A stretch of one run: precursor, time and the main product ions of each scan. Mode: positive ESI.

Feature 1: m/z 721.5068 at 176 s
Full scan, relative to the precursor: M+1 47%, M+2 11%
s > 50 %:
59.061
m 10–50 %:
66.097, 102.022, 275.322, 384.977, 417.257, 564.043

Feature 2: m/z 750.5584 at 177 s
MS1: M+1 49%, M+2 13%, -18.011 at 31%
s > 50 %:
88.113, 330.678, 571.563, 571.965
m 10–50 %:
66.067, 125.862, 137.825, 529.337

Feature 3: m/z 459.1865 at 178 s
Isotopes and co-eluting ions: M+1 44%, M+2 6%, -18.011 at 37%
s > 50 %:
58.089, 100.128, 117.141, 172.025, 360.060

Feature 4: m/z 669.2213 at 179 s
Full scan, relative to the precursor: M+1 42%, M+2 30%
s > 50 %:
59.061
m 10–50 %:
78.924, 78.929, 124.021, 148.877, 187.973, 491.457

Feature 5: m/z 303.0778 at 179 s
s > 50 %:
57.663, 57.846, 58.465, 60.756, 74.692, 120.234, 125.206, 142.222, 156.538, 219.019, 261.032

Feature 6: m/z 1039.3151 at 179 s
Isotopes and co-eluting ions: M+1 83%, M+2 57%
s > 50 %:
299.967, 384.755, 395.794, 471.087, 557.888

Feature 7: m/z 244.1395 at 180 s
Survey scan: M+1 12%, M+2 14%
s > 50 %:
119.019, 137.030, 142.035, 161.066, 179.076
m 10–50 %:
160.046
w ≤ 10 %:
101.009, 124.025, 161.041, 179.051, 184.082, 203.113

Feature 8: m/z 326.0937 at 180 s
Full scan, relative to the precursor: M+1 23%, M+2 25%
s > 50 %:
261.031
m 10–50 %:
279.230
w ≤ 10 %:
114.121, 221.828

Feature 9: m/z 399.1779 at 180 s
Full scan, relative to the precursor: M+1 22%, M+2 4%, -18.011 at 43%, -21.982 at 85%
s > 50 %:
102.134, 107.866, 263.993, 334.753, 399.176
m 10–50 %:
63.000

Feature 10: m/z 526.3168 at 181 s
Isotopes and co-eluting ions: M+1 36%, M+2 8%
s > 50 %:
95.859, 135.080, 139.096, 277.021
m 10–50 %:
74.043, 77.882, 101.848

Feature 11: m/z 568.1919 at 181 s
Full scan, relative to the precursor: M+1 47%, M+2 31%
s > 50 %:
81.886, 160.177, 299.063, 478.730

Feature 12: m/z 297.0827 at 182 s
s > 50 %:
283.030
m 10–50 %:
91.058, 225.043, 256.263, 266.999, 281.052
w ≤ 10 %:
50.924, 57.089

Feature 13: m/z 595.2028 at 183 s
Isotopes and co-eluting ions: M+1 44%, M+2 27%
s > 50 %:
57.340, 60.119, 69.147, 102.020, 153.226, 163.035, 198.696, 250.322, 290.185, 387.526

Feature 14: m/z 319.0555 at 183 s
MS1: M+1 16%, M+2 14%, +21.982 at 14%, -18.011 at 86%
s > 50 %:
52.764, 58.087, 59.264, 67.262, 73.574, 75.230, 77.766, 83.714, 89.836, 138.800, 248.013

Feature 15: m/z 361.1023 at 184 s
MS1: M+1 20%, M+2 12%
s > 50 %:
258.998, 277.008
m 10–50 %:
133.160, 134.011, 264.788, 295.981, 301.059

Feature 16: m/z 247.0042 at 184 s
s > 50 %:
104.993, 121.994, 124.087, 140.004, 163.020, 182.051, 205.988
m 10–50 %:
65.903, 73.088, 74.036, 90.983, 116.099, 145.008, 164.040, 164.067, 182.026, 187.060, 195.005, 205.004

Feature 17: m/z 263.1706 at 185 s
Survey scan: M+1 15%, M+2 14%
s > 50 %:
119.019, 137.030, 161.066, 179.076
m 10–50 %:
161.040, 179.052
w ≤ 10 %:
101.009, 203.113

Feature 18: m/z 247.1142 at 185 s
s > 50 %:
104.993, 121.994, 124.087, 140.004, 145.010, 163.021, 182.052, 205.988
m 10–50 %:
121.017, 164.041, 182.026, 205.004, 214.937

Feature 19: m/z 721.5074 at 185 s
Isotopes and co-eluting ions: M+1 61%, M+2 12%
s > 50 %:
59.061, 62.591, 67.385, 68.176, 70.137, 75.811, 126.402, 246.347, 257.215, 713.521

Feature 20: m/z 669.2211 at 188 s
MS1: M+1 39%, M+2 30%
s > 50 %:
59.061, 252.007
m 10–50 %:
77.105, 124.848, 610.471

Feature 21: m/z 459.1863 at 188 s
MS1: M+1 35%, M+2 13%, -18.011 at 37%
s > 50 %:
119.956, 136.004, 178.068, 237.049, 348.723, 399.166, 417.174, 424.059, 426.856, 455.425

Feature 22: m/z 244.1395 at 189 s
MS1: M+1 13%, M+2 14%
s > 50 %:
119.019, 137.030, 142.035, 161.066, 179.076
m 10–50 %:
160.045
w ≤ 10 %:
101.009, 161.041, 179.054, 184.082

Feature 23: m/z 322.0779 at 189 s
s > 50 %:
299.062
m 10–50 %:
54.428, 57.038, 63.680, 66.871, 79.323, 91.163, 91.444, 97.612, 127.976, 128.674, 185.460, 244.673

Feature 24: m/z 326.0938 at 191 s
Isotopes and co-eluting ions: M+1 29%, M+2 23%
s > 50 %:
261.030
m 10–50 %:
66.943, 206.073, 221.044, 242.897

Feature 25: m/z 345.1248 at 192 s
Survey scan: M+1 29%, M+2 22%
s > 50 %:
261.030
w ≤ 10 %:
243.021, 285.297, 303.052, 329.386

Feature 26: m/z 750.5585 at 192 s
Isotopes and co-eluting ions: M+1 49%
s > 50 %:
88.113
m 10–50 %:
68.025, 79.670, 99.823, 182.593, 223.867, 226.505, 240.409

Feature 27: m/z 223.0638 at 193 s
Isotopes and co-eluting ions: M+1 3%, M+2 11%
s > 50 %:
223.063
m 10–50 %:
138.990, 207.032
w ≤ 10 %:
60.028

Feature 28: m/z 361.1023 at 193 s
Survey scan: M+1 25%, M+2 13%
s > 50 %:
277.009
m 10–50 %:
87.122, 159.954, 175.017, 234.996, 258.997, 277.793, 295.979, 315.736
w ≤ 10 %:
74.964, 210.132

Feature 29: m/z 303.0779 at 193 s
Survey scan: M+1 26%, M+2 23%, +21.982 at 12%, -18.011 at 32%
s > 50 %:
53.773, 56.127, 94.752, 130.882, 193.427, 261.029, 264.580

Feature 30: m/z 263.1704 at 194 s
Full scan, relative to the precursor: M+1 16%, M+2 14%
s > 50 %:
119.019, 137.030, 161.066, 179.076
m 10–50 %:
161.040, 179.052
w ≤ 10 %:
101.009, 160.045, 203.112, 221.124

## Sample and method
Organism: Homo sapiens
Instrument: Thermo Scientific Q Exactive Orbitrap
Treatment: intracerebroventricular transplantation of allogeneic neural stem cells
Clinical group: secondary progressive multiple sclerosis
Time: 1 month after transplantation
Method: lipidomics positive mode
Material: cerebrospinal fluid
Run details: time group: FU1
Study: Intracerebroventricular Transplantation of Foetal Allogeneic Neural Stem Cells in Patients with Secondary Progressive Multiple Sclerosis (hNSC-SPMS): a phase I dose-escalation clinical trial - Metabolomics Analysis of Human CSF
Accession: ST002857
